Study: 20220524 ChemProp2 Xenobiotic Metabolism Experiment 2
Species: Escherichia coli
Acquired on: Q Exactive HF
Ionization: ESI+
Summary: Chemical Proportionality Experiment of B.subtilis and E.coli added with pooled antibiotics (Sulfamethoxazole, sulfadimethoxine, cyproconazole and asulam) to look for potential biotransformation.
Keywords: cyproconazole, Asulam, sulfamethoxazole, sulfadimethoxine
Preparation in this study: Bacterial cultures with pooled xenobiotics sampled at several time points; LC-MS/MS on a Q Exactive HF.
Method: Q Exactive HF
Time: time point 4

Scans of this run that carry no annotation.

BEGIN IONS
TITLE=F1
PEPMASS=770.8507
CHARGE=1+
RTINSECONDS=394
85.0245 3
90.9771 64
158.9641 59
219.9917 3
226.9514 100
294.9391 5
303.3232 7
362.9255 11
END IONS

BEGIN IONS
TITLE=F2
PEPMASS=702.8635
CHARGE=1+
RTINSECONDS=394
68.0168 2
90.9770 76
158.9641 66
220.9558 10
226.9512 100
362.9248 6
END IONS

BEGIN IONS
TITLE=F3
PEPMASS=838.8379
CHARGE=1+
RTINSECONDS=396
90.9770 52
152.8244 3
158.9639 53
217.1100 3
226.9511 100
294.9383 4
362.9254 19
END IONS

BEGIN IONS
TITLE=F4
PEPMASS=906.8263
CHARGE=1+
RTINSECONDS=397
90.9770 34
130.9225 4
158.9638 56
172.9415 4
224.8721 5
224.8929 6
226.9515 100
242.1036 4
279.7836 4
294.9377 7
362.9253 22
416.6706 4
430.9145 7
655.4192 5
END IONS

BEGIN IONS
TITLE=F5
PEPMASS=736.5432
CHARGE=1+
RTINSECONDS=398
57.0705 14
74.0970 100
98.1332 3
303.3156 8
303.3500 6
312.9178 4
383.1393 4
439.2058 6
495.2618 11
551.3282 6
607.3953 7
END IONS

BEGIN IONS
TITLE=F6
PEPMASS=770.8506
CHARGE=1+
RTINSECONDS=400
61.9884 3
66.0481 3
74.0112 3
90.9771 52
158.9639 59
213.0948 3
226.9513 100
275.3344 3
291.7011 3
303.3208 5
316.9220 3
362.9245 9
450.2866 3
584.9702 3
717.7186 3
END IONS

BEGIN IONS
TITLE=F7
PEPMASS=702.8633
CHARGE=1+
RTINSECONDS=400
89.0601 3
90.9771 66
120.9018 2
122.1492 2
158.9641 59
165.1267 3
221.0485 8
226.9512 100
253.2808 2
303.3281 3
362.9252 5
END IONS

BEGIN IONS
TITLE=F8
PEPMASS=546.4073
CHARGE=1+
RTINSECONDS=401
57.0705 12
74.0970 100
80.9484 7
90.9768 4
216.9219 5
218.2736 11
226.9507 2
249.0671 3
305.1288 10
361.1922 18
417.2523 7
528.4707 4
546.4047 2
END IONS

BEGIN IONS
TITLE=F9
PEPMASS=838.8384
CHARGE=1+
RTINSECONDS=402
90.9770 52
158.9642 55
221.9825 12
226.9512 100
279.7192 3
294.9386 6
362.9260 20
430.9124 6
END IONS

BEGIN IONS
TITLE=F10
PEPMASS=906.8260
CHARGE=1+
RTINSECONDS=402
90.9770 36
118.0464 4
158.9638 46
166.0551 4
183.8221 5
224.8841 11
226.9511 100
294.9390 7
362.9265 18
430.9154 7
END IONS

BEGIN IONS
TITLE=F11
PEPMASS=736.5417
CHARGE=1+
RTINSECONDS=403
57.0706 13
74.0970 100
90.9771 5
141.9221 3
303.3375 9
383.1380 4
426.5167 4
439.1999 8
472.2462 3
495.2611 10
522.0400 3
551.3240 6
721.0476 4
END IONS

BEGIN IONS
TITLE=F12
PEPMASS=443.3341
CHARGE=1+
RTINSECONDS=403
51.9832 2
70.9227 3
186.9758 3
210.2495 3
212.0429 3
218.2050 14
218.2327 13
303.3369 4
406.1995 3
443.3345 100
END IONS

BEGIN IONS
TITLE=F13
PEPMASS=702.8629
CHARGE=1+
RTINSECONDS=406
90.9771 76
158.9640 69
226.9512 100
226.9890 3
294.9395 3
303.3225 5
362.9270 6
538.6551 2
END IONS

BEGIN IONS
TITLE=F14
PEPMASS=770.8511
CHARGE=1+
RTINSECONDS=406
90.9770 61
158.9639 56
226.9513 100
294.9382 2
303.3261 6
362.9245 12
404.4143 2
END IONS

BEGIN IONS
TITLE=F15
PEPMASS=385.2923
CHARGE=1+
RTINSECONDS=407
174.1232 6
231.8132 6
252.0995 6
385.2925 100
END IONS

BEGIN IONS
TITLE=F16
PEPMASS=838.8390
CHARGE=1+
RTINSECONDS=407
90.9769 43
97.9747 2
121.0934 3
158.9640 59
224.8225 3
226.9511 100
282.3240 3
294.9401 5
303.3200 5
362.9268 21
430.9122 6
END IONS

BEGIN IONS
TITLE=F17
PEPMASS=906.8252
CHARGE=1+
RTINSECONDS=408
90.9771 42
158.9638 40
161.0682 3
219.9137 4
219.9394 17
226.9511 100
294.9390 4
303.3345 4
362.9240 18
430.9115 6
485.5505 3
691.4420 3
END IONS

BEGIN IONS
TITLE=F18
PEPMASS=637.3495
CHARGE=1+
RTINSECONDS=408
90.9769 8
141.1450 7
182.8434 6
208.9556 5
217.7575 52
217.7831 14
303.3140 10
303.3477 7
341.2139 6
489.2581 7
637.3486 100
END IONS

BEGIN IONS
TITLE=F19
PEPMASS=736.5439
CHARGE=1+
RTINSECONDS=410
57.0706 16
74.0970 100
79.0929 3
90.9767 5
150.8191 3
228.1312 3
383.1368 5
439.1960 6
495.2628 9
551.3229 4
607.3882 3
END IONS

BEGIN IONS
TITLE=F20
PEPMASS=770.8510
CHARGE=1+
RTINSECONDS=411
90.9771 63
158.9642 54
226.9513 100
294.9383 4
303.3260 4
362.9260 11
408.1595 2
430.9145 2
END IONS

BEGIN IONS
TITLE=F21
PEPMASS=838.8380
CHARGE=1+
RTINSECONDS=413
90.9770 45
158.9640 47
221.0567 11
226.9512 100
282.1911 3
291.2256 2
294.9389 6
357.6747 2
362.9247 19
430.9161 4
END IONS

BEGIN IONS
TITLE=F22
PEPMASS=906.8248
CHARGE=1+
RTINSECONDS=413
90.9770 40
139.1409 3
142.8211 3
158.9641 49
167.9428 3
183.8659 3
226.9264 6
226.9513 100
294.9398 6
303.3382 3
362.9260 17
381.9330 3
430.9136 9
END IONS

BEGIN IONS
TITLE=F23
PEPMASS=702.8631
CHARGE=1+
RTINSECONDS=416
90.9770 59
158.9640 52
226.9513 100
294.9361 2
303.3143 3
362.9255 5
END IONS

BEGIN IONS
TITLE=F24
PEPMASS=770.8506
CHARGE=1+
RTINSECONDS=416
90.9771 57
158.9641 56
226.9513 100
294.9381 4
303.3161 3
362.9263 9
566.0406 2
720.6855 2
END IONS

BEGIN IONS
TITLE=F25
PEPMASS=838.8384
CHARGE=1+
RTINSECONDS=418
90.9770 48
158.9640 49
224.1781 4
226.9513 100
294.9382 6
354.4265 2
362.9251 16
430.9143 5
611.4165 2
END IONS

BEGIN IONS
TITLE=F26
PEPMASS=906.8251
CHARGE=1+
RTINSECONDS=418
90.9771 42
158.9641 47
159.0048 3
178.0593 3
224.8878 6
226.9265 6
226.9512 100
294.9371 3
362.9253 20
430.9128 10
444.2897 3
494.1844 4
869.0306 3
END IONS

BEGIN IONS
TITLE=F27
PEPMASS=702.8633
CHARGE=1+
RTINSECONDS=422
90.9771 65
158.9639 57
226.9512 100
303.3335 3
362.9245 5
END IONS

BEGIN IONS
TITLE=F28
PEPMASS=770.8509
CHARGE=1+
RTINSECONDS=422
90.9770 55
158.9639 52
226.9512 100
294.9378 4
303.3377 3
362.9279 9
END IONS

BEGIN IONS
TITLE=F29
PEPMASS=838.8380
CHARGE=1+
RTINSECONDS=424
90.9771 45
158.9640 49
226.9511 100
294.9396 4
303.3157 4
362.9256 20
430.9120 4
587.5441 2
END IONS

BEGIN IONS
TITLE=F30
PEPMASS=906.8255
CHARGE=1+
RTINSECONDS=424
67.9304 2
90.9771 42
158.9640 44
224.8935 4
226.9513 100
294.9369 6
334.8989 2
362.9258 19
430.9122 7
833.7463 2
END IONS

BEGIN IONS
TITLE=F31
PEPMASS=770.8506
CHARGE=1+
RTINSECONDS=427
90.9771 61
158.9641 61
226.9513 100
294.9389 4
303.3286 4
362.9257 10
END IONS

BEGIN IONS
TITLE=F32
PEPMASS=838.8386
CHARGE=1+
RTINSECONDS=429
90.9771 46
158.9640 48
207.8028 2
224.8835 5
226.9513 100
294.1722 2
294.9385 5
362.9254 16
430.9144 4
511.0826 2
586.7174 2
END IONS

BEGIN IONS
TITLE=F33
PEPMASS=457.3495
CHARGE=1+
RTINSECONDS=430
52.9440 4
108.1166 4
140.8908 5
184.8880 14
219.7608 19
303.3109 5
303.3456 7
457.3505 100
END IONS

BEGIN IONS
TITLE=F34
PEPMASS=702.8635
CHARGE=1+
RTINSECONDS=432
90.9771 69
158.9641 61
226.9514 100
294.9384 3
303.3045 2
303.3456 3
362.9259 7
END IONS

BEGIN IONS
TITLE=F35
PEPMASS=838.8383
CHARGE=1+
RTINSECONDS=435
90.9771 50
158.9641 54
226.9513 100
294.9381 4
303.3274 5
362.9257 16
430.9135 6
720.9893 3
END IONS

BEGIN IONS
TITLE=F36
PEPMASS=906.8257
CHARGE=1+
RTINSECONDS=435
90.9771 45
158.9642 45
224.1827 4
226.9514 100
294.9384 5
318.1828 2
362.9255 23
430.9125 9
END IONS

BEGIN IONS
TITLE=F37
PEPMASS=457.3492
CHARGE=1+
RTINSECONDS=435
53.0130 5
87.9127 6
141.9153 7
184.8886 19
303.3102 7
308.1373 6
457.3529 100
END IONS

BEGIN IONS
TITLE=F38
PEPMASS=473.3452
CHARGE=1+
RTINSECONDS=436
60.0495 5
64.9781 8
221.2212 7
250.0732 7
303.3135 10
303.3464 7
435.3673 7
473.3443 100
END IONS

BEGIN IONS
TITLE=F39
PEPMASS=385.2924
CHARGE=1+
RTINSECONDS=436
218.1082 5
218.8674 35
303.3195 9
305.9704 6
385.2928 100
END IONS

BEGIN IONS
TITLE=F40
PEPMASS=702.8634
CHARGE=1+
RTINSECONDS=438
90.9771 75
158.9640 63
226.9513 100
303.3387 3
362.9258 6
END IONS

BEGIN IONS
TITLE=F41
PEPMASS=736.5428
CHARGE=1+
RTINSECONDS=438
57.0706 14
74.0970 100
90.9771 4
94.9674 3
158.9638 3
159.8932 3
170.0455 3
220.1322 16
226.9524 5
383.1396 6
439.2031 7
460.8179 3
495.2607 10
551.3272 7
705.3453 3
END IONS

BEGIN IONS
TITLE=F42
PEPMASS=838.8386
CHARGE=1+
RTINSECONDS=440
90.9771 50
158.9640 52
226.9513 100
294.9384 4
303.3334 5
362.9260 22
430.9123 4
END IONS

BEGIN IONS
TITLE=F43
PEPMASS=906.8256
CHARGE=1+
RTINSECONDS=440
90.9771 48
158.9641 49
224.1818 5
226.9514 100
294.9384 6
362.9265 20
430.9105 10
596.7936 2
784.7318 2
END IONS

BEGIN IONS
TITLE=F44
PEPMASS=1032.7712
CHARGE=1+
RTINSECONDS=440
80.9484 18
90.9772 37
90.9833 7
158.9641 40
216.9230 58
217.9408 27
217.9679 36
225.9391 6
226.9512 100
303.3350 9
352.8987 27
362.9243 16
420.8860 20
430.9117 8
488.8668 6
END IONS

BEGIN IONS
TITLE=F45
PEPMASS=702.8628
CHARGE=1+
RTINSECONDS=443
90.9770 71
158.9640 61
226.9512 100
294.9385 2
362.9242 5
END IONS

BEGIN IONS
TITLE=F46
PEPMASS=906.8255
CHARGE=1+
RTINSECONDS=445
90.9771 45
158.9640 53
224.8697 3
224.8920 3
226.9513 100
294.9380 4
362.9258 22
430.9114 7
689.8941 2
END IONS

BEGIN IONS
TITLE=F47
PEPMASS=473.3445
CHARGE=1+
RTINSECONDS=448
224.8748 11
224.8967 13
265.2936 6
309.9229 6
320.9312 6
473.3459 100
END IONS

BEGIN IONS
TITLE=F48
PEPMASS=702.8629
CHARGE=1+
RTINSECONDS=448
90.9770 69
158.9639 62
226.9512 100
294.9388 2
303.3279 2
362.9267 4
END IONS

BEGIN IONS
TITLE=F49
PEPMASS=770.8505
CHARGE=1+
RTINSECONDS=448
90.9770 56
158.9639 53
224.8875 3
226.9510 100
294.9370 2
362.9261 9
END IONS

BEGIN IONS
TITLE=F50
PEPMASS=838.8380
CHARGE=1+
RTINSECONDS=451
90.9771 46
158.9640 46
226.9512 100
294.9374 4
303.3307 4
362.9254 17
430.9132 6
END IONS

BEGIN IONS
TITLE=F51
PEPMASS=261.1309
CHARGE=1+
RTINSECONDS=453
70.0657 6
181.1871 4
197.8879 4
212.0654 5
218.0468 41
218.0729 11
261.1302 100
END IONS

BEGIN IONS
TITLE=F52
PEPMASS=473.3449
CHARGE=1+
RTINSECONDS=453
179.0465 6
217.9516 42
217.9786 21
303.3188 9
473.3438 100
END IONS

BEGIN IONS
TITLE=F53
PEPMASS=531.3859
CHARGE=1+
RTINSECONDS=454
90.9768 14
105.0008 15
158.9633 8
191.9653 5
223.8164 4
224.8878 10
291.7184 5
339.3533 4
531.3868 100
END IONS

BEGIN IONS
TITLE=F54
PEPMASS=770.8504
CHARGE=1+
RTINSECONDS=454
90.9771 69
158.9640 60
226.9512 100
294.9387 3
303.3400 2
362.9256 10
END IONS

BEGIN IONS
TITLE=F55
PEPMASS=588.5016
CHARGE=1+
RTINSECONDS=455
57.0706 12
59.9806 5
74.0970 100
117.0556 5
171.0171 5
220.1402 31
313.1157 6
451.1854 6
END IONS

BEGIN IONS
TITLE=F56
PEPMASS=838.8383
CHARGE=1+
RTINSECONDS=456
90.9771 50
158.9640 50
226.9512 100
294.9377 5
303.3263 5
362.9254 19
430.9132 4
END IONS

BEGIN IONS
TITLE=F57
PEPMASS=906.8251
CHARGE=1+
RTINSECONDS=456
90.9770 48
158.9640 50
222.7436 6
226.9513 100
294.9376 6
362.9256 21
430.9127 6
END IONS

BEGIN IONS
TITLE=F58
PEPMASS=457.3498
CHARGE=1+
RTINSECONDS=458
105.8750 6
184.8900 8
218.2531 21
303.3270 10
457.3502 100
END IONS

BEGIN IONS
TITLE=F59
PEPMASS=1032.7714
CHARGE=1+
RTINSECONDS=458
80.9483 12
90.9769 32
145.9506 7
149.0182 11
158.9513 5
158.9637 36
216.9225 61
221.1548 23
226.9512 100
303.3358 7
352.8966 26
362.9253 16
420.8851 27
473.8679 6
480.2199 6
END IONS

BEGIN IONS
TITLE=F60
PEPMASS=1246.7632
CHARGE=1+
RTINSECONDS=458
90.9772 18
158.9641 33
224.8950 7
226.9513 100
294.9389 8
299.1700 3
362.9251 25
403.1761 3
430.9141 32
498.8983 8
571.9446 4
722.1306 3
END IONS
